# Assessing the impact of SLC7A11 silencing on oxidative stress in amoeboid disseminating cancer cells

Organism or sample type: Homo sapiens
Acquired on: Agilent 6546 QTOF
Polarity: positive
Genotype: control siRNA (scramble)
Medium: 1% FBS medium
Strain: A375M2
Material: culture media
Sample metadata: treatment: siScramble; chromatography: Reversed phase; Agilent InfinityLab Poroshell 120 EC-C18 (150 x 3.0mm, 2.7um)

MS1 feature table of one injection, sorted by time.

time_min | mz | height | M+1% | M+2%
8.76 | 374.913 | 8.6e3 | - | -
8.76 | 100.027 | 7.6e3 | - | -
8.78 | 141.056 | 3.8e4 | - | -
8.78 | 103.053 | 3.7e4 | 13 | -
8.78 | 198.951 | 3.1e4 | - | -
8.78 | 651.218 | 1.7e4 | 39 | -
8.78 | 105.043 | 1.6e4 | - | -
8.78 | 594.966 | 1.5e4 | 27 | -
8.78 | 431.164 | 1.4e4 | 31 | -
8.78 | 623.092 | 1.3e4 | 33 | -
8.78 | 127.064 | 1.2e4 | - | -
8.78 | 409.124 | 1.2e4 | - | -
8.78 | 678.173 | 1.1e4 | 36 | -
8.78 | 114.045 | 1.1e4 | - | -
8.78 | 106.064 | 1.0e4 | - | -
8.78 | 1031.268 | 1.0e4 | - | -
8.78 | 119.075 | 1.0e4 | - | -
8.78 | 104.048 | 9.9e3 | - | -
8.78 | 607.115 | 8.1e3 | - | -
8.78 | 604.203 | 6.9e3 | 48 | -
8.78 | 129.056 | 6.9e3 | - | -
8.78 | 425.020 | 6.7e3 | - | -
8.78 | 849.153 | 6.6e3 | 47 | -
8.78 | 639.194 | 6.3e3 | - | -
8.78 | 101.037 | 6.2e3 | - | -
8.79 | 116.060 | 3.9e4 | - | -
8.79 | 105.069 | 2.3e4 | - | -
8.79 | 140.048 | 2.2e4 | - | -
8.79 | 447.130 | 1.7e4 | 36 | -
8.79 | 145.091 | 1.2e4 | - | -
8.79 | 102.045 | 1.1e4 | - | -
8.79 | 295.126 | 8.1e3 | - | -
8.79 | 385.314 | 7.9e3 | - | -
8.79 | 155.059 | 7.1e3 | - | -
8.79 | 122.035 | 6.8e3 | - | -
8.79 | 156.010 | 6.4e3 | - | -
8.79 | 157.074 | 6.3e3 | - | -
8.81 | 261.142 | 3.2e4 | 13 | 11
8.81 | 419.004 | 3.1e4 | 19 | -
8.81 | 283.124 | 1.1e4 | - | -
8.81 | 198.111 | 1.0e4 | - | -
8.81 | 456.952 | 7.7e3 | - | -
8.81 | 440.985 | 6.8e3 | - | -
8.83 | 958.393 | 1.3e4 | 96 | -
8.83 | 244.115 | 1.1e4 | - | -
8.83 | 788.399 | 8.8e3 | - | -
8.83 | 969.381 | 6.2e3 | 66 | -
8.84 | 360.164 | 2.5e4 | 25 | -
8.84 | 394.702 | 1.8e4 | 55 | -
8.84 | 443.318 | 1.6e4 | - | -
8.84 | 428.150 | 1.4e4 | 31 | -
8.84 | 405.125 | 8.2e3 | - | -
8.86 | 289.086 | 1.4e4 | - | -
8.86 | 319.134 | 1.0e4 | - | -
8.86 | 327.034 | 9.8e3 | - | -
8.86 | 502.996 | 8.8e3 | - | -
8.86 | 130.049 | 7.9e3 | - | -
8.86 | 197.988 | 6.2e3 | - | -
8.88 | 213.121 | 2.7e4 | - | -
8.88 | 316.209 | 2.5e4 | - | -
8.88 | 311.068 | 2.2e4 | - | -
8.88 | 357.069 | 1.2e4 | - | -
8.88 | 302.147 | 1.0e4 | - | -
8.88 | 457.088 | 6.9e3 | - | -
8.89 | 352.145 | 1.0e4 | 21 | -
8.91 | 438.145 | 2.4e4 | 22 | -
8.91 | 209.126 | 1.7e4 | - | -
8.91 | 113.070 | 1.6e4 | - | -
8.91 | 152.069 | 8.1e3 | - | -
8.91 | 349.065 | 7.1e3 | - | -
8.91 | 125.070 | 6.3e3 | - | -
8.91 | 100.075 | 6.1e3 | - | -
8.91 | 670.949 | 6.0e3 | - | -
8.91 | 379.046 | 5.9e3 | - | -
8.93 | 551.201 | 4.4e4 | 25 | -
8.93 | 144.100 | 3.9e4 | 9 | -
8.93 | 141.064 | 3.4e4 | - | -
8.93 | 479.021 | 2.8e4 | 17 | -
8.93 | 793.320 | 2.5e4 | 41 | 26
8.93 | 507.227 | 2.4e4 | 46 | 23
8.93 | 101.070 | 2.2e4 | - | -
8.93 | 179.116 | 2.1e4 | - | -
8.93 | 699.165 | 2.1e4 | 27 | -
8.93 | 155.080 | 2.1e4 | - | -
8.93 | 529.211 | 1.9e4 | - | -
8.93 | 169.095 | 1.9e4 | - | -
8.93 | 545.184 | 1.8e4 | 26 | -
8.93 | 311.106 | 1.7e4 | 29 | 23
8.93 | 633.003 | 1.6e4 | - | -
8.93 | 441.063 | 1.6e4 | 35 | -
8.93 | 787.308 | 1.6e4 | 42 | -
8.93 | 494.988 | 1.5e4 | 16 | -
8.93 | 721.144 | 1.5e4 | 31 | -
8.93 | 110.059 | 1.4e4 | - | -
8.93 | 809.290 | 1.3e4 | 39 | -
8.93 | 162.049 | 1.2e4 | - | -
8.93 | 765.328 | 1.2e4 | - | -
8.93 | 443.053 | 1.1e4 | - | -
8.93 | 501.004 | 1.1e4 | - | -
8.93 | 115.085 | 1.1e4 | - | -
